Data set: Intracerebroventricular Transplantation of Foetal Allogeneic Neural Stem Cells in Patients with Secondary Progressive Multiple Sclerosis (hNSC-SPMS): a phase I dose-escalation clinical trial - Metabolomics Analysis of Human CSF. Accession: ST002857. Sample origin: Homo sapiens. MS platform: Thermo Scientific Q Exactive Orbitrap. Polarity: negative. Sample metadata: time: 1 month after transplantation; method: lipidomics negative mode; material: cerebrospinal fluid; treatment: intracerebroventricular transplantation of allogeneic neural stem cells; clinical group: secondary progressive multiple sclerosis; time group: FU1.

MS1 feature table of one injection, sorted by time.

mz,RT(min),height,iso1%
180.8589,0.17,2.2e6,-
134.8936,0.17,2.1e6,-
177.8593,0.17,1.6e6,-
178.8582,0.17,1.5e6,-
174.8603,0.17,1.4e6,-
176.8582,0.17,1.3e6,-
182.8608,0.17,9.3e5,-
136.8907,0.17,7.7e5,-
182.8562,0.17,7.5e5,-
179.8594,0.17,7.2e5,-
197.8075,0.17,7.1e5,-
195.8104,0.17,5.4e5,-
181.8566,0.17,3.2e5,-
184.8581,0.17,3.1e5,-
179.8564,0.17,2.4e5,-
191.0192,0.19,5.9e6,7
502.6333,0.19,2.8e6,-
444.6745,0.19,2.5e6,-
560.5919,0.19,2.5e6,-
326.7600,0.19,2.3e6,-
500.6363,0.19,2.2e6,-
442.6774,0.19,2.1e6,-
504.6304,0.19,2.1e6,-
562.5889,0.19,2.1e6,-
328.7571,0.19,1.9e6,-
558.5948,0.19,1.7e6,-
446.6715,0.19,1.7e6,-
796.4213,0.19,1.3e6,-
564.5860,0.19,1.2e6,-
386.7158,0.19,1.1e6,-
384.7188,0.19,1.1e6,-
506.6271,0.19,1.0e6,-
620.5477,0.19,9.6e5,-
618.5507,0.19,9.4e5,-
498.6393,0.19,8.3e5,-
440.6804,0.19,8.2e5,-
175.0242,0.19,8.0e5,-
135.0289,0.19,7.7e5,-
448.6686,0.19,6.5e5,-
388.7129,0.19,6.0e5,-
616.5537,0.19,5.7e5,-
622.5448,0.19,5.6e5,-
382.7217,0.19,4.9e5,-
508.6242,0.19,3.4e5,-
173.0085,0.19,2.8e5,-
189.0400,0.19,2.1e5,-
332.7512,0.19,2.0e5,-
330.9164,0.19,1.3e5,-
268.8013,0.21,9.5e6,-
270.7984,0.21,6.1e6,-
266.8043,0.21,5.8e6,-
272.7955,0.21,1.9e6,-
210.8421,0.21,1.9e6,-
794.4243,0.21,1.5e6,-
208.8450,0.21,1.3e6,-
324.7630,0.21,1.2e6,-
792.4273,0.21,1.1e6,-
152.8828,0.21,1.1e6,-
212.8392,0.21,9.0e5,-
678.5065,0.21,8.3e5,-
330.7542,0.21,7.5e5,-
798.4182,0.21,7.4e5,-
145.0609,0.21,6.8e5,-
584.6364,0.21,4.3e5,-
154.8798,0.21,3.8e5,-
274.7926,0.21,3.2e5,-
588.6310,0.21,1.7e5,-
286.7724,0.21,1.4e5,-
436.8529,0.21,1.4e5,-
295.0052,0.23,3.2e5,-
604.6872,0.23,1.8e5,-
350.9016,0.23,1.5e5,-
316.9872,0.23,1.3e5,-
642.5958,0.23,1.3e5,-
150.8857,0.25,1.1e6,-
167.0203,0.25,5.5e5,-
203.0202,0.25,4.7e5,-
466.7218,0.25,4.7e5,-
550.7223,0.25,4.2e5,-
526.6776,0.25,3.9e5,-
248.8381,0.25,3.8e5,-
582.6396,0.25,3.4e5,-
524.6807,0.25,3.3e5,-
586.6338,0.25,3.1e5,-
192.9881,0.25,3.1e5,-
488.7695,0.25,2.9e5,-
408.7632,0.25,2.9e5,-
148.9792,0.25,2.7e5,-
278.8301,0.25,2.7e5,-
528.6750,0.25,2.3e5,-
322.8565,0.25,2.2e5,-
276.8330,0.25,1.9e5,-
410.7604,0.25,1.9e5,-
320.8594,0.25,1.8e5,-
658.7681,0.25,1.7e5,-
666.6400,0.25,1.7e5,-
284.7754,0.25,1.6e5,-
542.6260,0.25,1.5e5,-
205.0172,0.25,1.5e5,-
484.6672,0.25,1.4e5,-
398.9902,0.25,1.3e5,-
544.6230,0.25,1.2e5,-
500.7952,0.25,1.2e5,-
612.6758,0.25,1.1e5,-
215.0326,0.27,8.2e6,7
292.8460,0.27,3.1e6,-
314.8935,0.27,2.9e6,5
290.8489,0.27,2.3e6,-
294.8429,0.27,1.6e6,-
258.9316,0.27,1.2e6,-
234.8868,0.27,1.2e6,-
232.8898,0.27,1.1e6,-
396.8964,0.27,1.1e6,-
398.8934,0.27,1.0e6,-
146.9821,0.27,8.5e5,-
318.8874,0.27,8.3e5,-
478.8998,0.27,8.0e5,-
538.8556,0.27,7.8e5,-
374.8491,0.27,7.4e5,-
514.8109,0.27,7.3e5,-
480.8967,0.27,7.3e5,-
536.8586,0.27,6.4e5,-
456.8524,0.27,6.3e5,-
490.7666,0.27,6.3e5,-
372.8520,0.27,6.0e5,-
350.8046,0.27,5.9e5,-
596.8144,0.27,5.9e5,-
572.7698,0.27,5.8e5,-
620.8589,0.27,5.6e5,-
454.8554,0.27,5.2e5,-
250.8351,0.27,5.1e5,-
512.8139,0.27,5.0e5,-
492.7636,0.27,5.0e5,-
516.8080,0.27,4.9e5,-
324.9222,0.27,4.6e5,-
608.6813,0.27,4.6e5,-
468.7188,0.27,4.6e5,-
548.7252,0.27,4.6e5,-
654.7733,0.27,4.5e5,-
574.7670,0.27,4.4e5,-
678.8176,0.27,4.3e5,-
606.6841,0.27,4.2e5,-
598.8115,0.27,4.2e5,-
630.7287,0.27,4.2e5,-
632.7259,0.27,4.0e5,-
656.7705,0.27,3.8e5,-
432.8077,0.27,3.8e5,-
497.0938,0.27,3.8e5,42
376.8462,0.27,3.7e5,-
594.8175,0.27,3.6e5,-
300.8776,0.27,3.6e5,-
352.8016,0.27,3.5e5,-
348.8074,0.27,3.5e5,-
540.8527,0.27,3.4e5,-
342.9317,0.27,3.3e5,-
302.8748,0.27,3.3e5,-
296.8399,0.27,3.2e5,-
236.8839,0.27,3.1e5,-
610.6782,0.27,3.1e5,-
400.8903,0.27,3.1e5,-
434.8048,0.27,2.8e5,-
430.8106,0.27,2.8e5,-
326.9193,0.27,2.8e5,-
680.8149,0.27,2.8e5,-
458.8493,0.27,2.8e5,-
470.7161,0.27,2.7e5,-
652.7764,0.27,2.6e5,-
570.7728,0.27,2.6e5,57
552.7196,0.27,2.5e5,-
252.8322,0.27,2.5e5,-
712.7319,0.27,2.4e5,-
464.7246,0.27,2.3e5,-
550.6393,0.27,2.3e5,-
736.7769,0.27,2.3e5,-
634.7234,0.27,2.3e5,-
628.7316,0.27,2.2e5,-
482.8936,0.27,2.1e5,-
738.7739,0.27,2.1e5,-
688.6876,0.27,2.1e5,-
494.7610,0.27,2.0e5,-
572.6866,0.27,2.0e5,-
546.7282,0.27,2.0e5,-
548.6424,0.27,1.9e5,-
368.9484,0.27,1.9e5,-
574.6836,0.27,1.9e5,-
392.9932,0.27,1.9e5,-
576.7644,0.27,1.8e5,-
690.6848,0.27,1.8e5,-
260.9288,0.27,1.8e5,-
344.9039,0.27,1.8e5,-
518.8057,0.27,1.7e5,-
346.9009,0.27,1.6e5,-
280.8272,0.27,1.5e5,-
424.9346,0.27,1.5e5,-
244.9158,0.27,1.5e5,-
522.6836,0.27,1.5e5,-
448.7560,0.27,1.4e5,-
424.7115,0.27,1.4e5,-
524.8400,0.27,1.4e5,-
606.8433,0.27,1.4e5,-
552.6364,0.27,1.4e5,-
762.8176,0.27,1.3e5,-
464.8839,0.27,1.3e5,-
382.8806,0.27,1.3e5,-
286.9454,0.27,1.3e5,-
406.7660,0.27,1.3e5,-
217.0479,0.27,1.3e5,-
304.8718,0.27,1.3e5,-
450.7532,0.27,1.3e5,-
734.7798,0.27,1.3e5,-
582.7988,0.27,1.3e5,-
426.7084,0.27,1.2e5,-
692.6827,0.27,1.2e5,-
522.8427,0.27,1.2e5,-
218.8739,0.27,1.2e5,-
530.6729,0.27,1.2e5,-
466.8809,0.27,1.2e5,-
576.6805,0.27,1.2e5,-
474.7972,0.27,1.2e5,-
654.6902,0.27,1.1e5,-
384.8776,0.27,1.1e5,-
442.8363,0.27,1.1e5,-
338.9377,0.29,2.9e6,7
256.9345,0.29,1.8e6,-
420.9412,0.29,1.5e6,9
502.9444,0.29,1.1e6,13
562.9000,0.29,7.1e5,-
560.9030,0.29,7.0e5,-
642.9065,0.29,4.6e5,-
174.9304,0.29,4.4e5,-
272.8828,0.29,4.3e5,-
274.8799,0.29,4.3e5,-
618.8618,0.29,4.1e5,-
644.9035,0.29,4.1e5,-
702.8622,0.29,3.5e5,-
176.9274,0.29,3.2e5,-
700.8653,0.29,2.7e5,-
622.8559,0.29,2.7e5,-
676.8209,0.29,2.6e5,-
242.9187,0.29,2.3e5,-
564.8973,0.29,2.3e5,-
620.7758,0.29,2.2e5,-
724.9097,0.29,2.2e5,-
406.9253,0.29,2.1e5,-
760.8209,0.29,2.1e5,-
488.9285,0.29,2.1e5,-
596.7315,0.29,1.9e5,-
496.8450,0.29,1.9e5,-
560.8194,0.29,1.8e5,-
570.9318,0.29,1.7e5,-
354.8860,0.29,1.7e5,-
598.7281,0.29,1.7e5,-
350.9636,0.29,1.6e5,-
784.8657,0.29,1.6e5,-
618.7787,0.29,1.6e5,-
548.8843,0.29,1.5e5,-
356.8831,0.29,1.5e5,-
678.7350,0.29,1.5e5,-
408.9220,0.29,1.5e5,-
472.8001,0.29,1.5e5,-
600.8099,0.29,1.4e5,-
414.8417,0.29,1.4e5,-
758.8241,0.29,1.4e5,-
490.9255,0.29,1.4e5,-
704.8595,0.29,1.4e5,-
546.8876,0.29,1.3e5,-
276.8766,0.29,1.3e5,-
564.8142,0.29,1.3e5,-
494.8478,0.29,1.2e5,-
594.7344,0.29,1.2e5,-
646.9013,0.29,1.2e5,-
478.8165,0.29,1.2e5,-
184.9593,0.29,1.2e5,-
506.9382,0.29,1.1e5,-
310.9899,0.29,1.1e5,-
536.7752,0.29,1.1e5,-
362.9824,0.31,3.6e6,9
280.9791,0.31,3.3e6,6
444.9855,0.31,2.2e6,9
198.9752,0.31,1.2e6,-
320.9716,0.31,9.5e5,-
269.0883,0.31,8.8e5,-
584.9476,0.31,8.6e5,12
179.0557,0.31,8.4e5,-
171.0268,0.31,7.6e5,-
296.9272,0.31,6.2e5,-
348.9667,0.31,5.5e5,-
666.9510,0.31,4.6e5,-
200.9722,0.31,4.1e5,-
298.9242,0.31,4.1e5,-
181.0712,0.31,4.0e5,-
460.9339,0.31,3.9e5,-
266.9635,0.31,3.9e5,-
378.9305,0.31,3.6e5,-
227.0649,0.31,3.4e5,-
586.8614,0.31,3.3e5,-
668.9480,0.31,3.2e5,-
584.8644,0.31,3.0e5,-
668.8649,0.31,2.8e5,-
644.8205,0.31,2.7e5,-
542.9368,0.31,2.5e5,-
201.0380,0.31,2.4e5,-
462.9308,0.31,2.4e5,-
726.9070,0.31,2.4e5,-
380.9274,0.31,2.4e5,-
504.8583,0.31,2.3e5,-
436.8892,0.31,2.3e5,-
562.8167,0.31,2.2e5,-
438.8861,0.31,2.1e5,-
502.8612,0.31,2.1e5,-
642.8234,0.31,2.1e5,-
518.8920,0.31,2.0e5,-
726.8242,0.31,2.0e5,-
520.8893,0.31,1.7e5,-
784.7837,0.31,1.6e5,-
538.7725,0.31,1.5e5,-
340.8516,0.31,1.5e5,-
782.8680,0.31,1.5e5,-
702.7797,0.31,1.5e5,-
544.9341,0.31,1.5e5,-
542.8522,0.31,1.4e5,-
724.8278,0.31,1.4e5,-
808.9106,0.31,1.4e5,-
258.8482,0.31,1.3e5,-
806.9122,0.31,1.3e5,-
268.9606,0.31,1.2e5,-
316.8071,0.31,1.2e5,-
480.8139,0.31,1.2e5,-
422.8551,0.31,1.1e5,-
305.0236,0.34,7.1e6,8
387.0268,0.34,6.7e6,10
223.0201,0.34,3.7e6,6
469.0298,0.34,3.6e6,14
526.9887,0.34,1.6e6,13
608.9922,0.34,1.0e6,17
402.9748,0.34,7.1e5,-
690.9954,0.34,5.8e5,18
484.9780,0.34,5.6e5,-
608.9090,0.34,4.9e5,-
690.9125,0.34,4.0e5,-
526.9054,0.34,3.9e5,-
430.9697,0.34,3.3e5,-
666.8682,0.34,3.1e5,-
512.9729,0.34,3.0e5,-
772.9158,0.34,3.0e5,-
444.9023,0.34,3.0e5,-
322.9686,0.34,3.0e5,-
566.9813,0.34,2.9e5,-
692.9091,0.34,2.8e5,-
610.9056,0.34,2.8e5,-
181.0088,0.34,2.8e5,-
748.8715,0.34,2.7e5,-
528.9025,0.34,2.5e5,-
748.9535,0.34,2.5e5,-
417.0376,0.34,2.5e5,-
364.8959,0.34,2.3e5,-
404.9716,0.34,2.2e5,-
238.9681,0.34,2.2e5,-
750.8679,0.34,2.1e5,-
335.0345,0.34,2.1e5,-
486.9747,0.34,2.1e5,-
648.9009,0.34,1.8e5,-
566.8978,0.34,1.7e5,-
830.9565,0.34,1.7e5,-
446.8994,0.34,1.6e5,-
750.9515,0.34,1.6e5,-
624.9658,0.34,1.5e5,-
652.9354,0.34,1.4e5,-
568.8953,0.34,1.4e5,-
253.0309,0.34,1.3e5,-
460.9593,0.34,1.3e5,-
624.8556,0.34,1.3e5,-
306.9559,0.34,1.2e5,-
514.9697,0.34,1.1e5,-
626.8539,0.34,1.1e5,-
141.0159,0.36,1.3e7,5
551.0332,0.36,2.4e6,15
345.0160,0.36,1.5e6,-
633.0365,0.36,1.2e6,18
427.0191,0.36,1.2e6,13
373.0110,0.36,1.1e6,10
291.0079,0.36,1.0e6,8
509.0223,0.36,8.2e5,12
550.9500,0.36,7.1e5,-
632.9533,0.36,6.8e5,16
455.0143,0.36,6.7e5,14
715.0400,0.36,6.2e5,16
263.0128,0.36,6.1e5,-
714.9566,0.36,5.8e5,-
468.9467,0.36,5.4e5,11
127.0001,0.36,5.4e5,-
537.0174,0.36,5.2e5,12
739.0011,0.36,5.0e5,22
209.0040,0.36,4.2e5,-
796.9603,0.36,3.8e5,-
619.0207,0.36,3.3e5,-
772.9984,0.36,3.2e5,-
591.0257,0.36,3.1e5,-
821.0045,0.36,3.1e5,21
590.9424,0.36,2.5e5,-
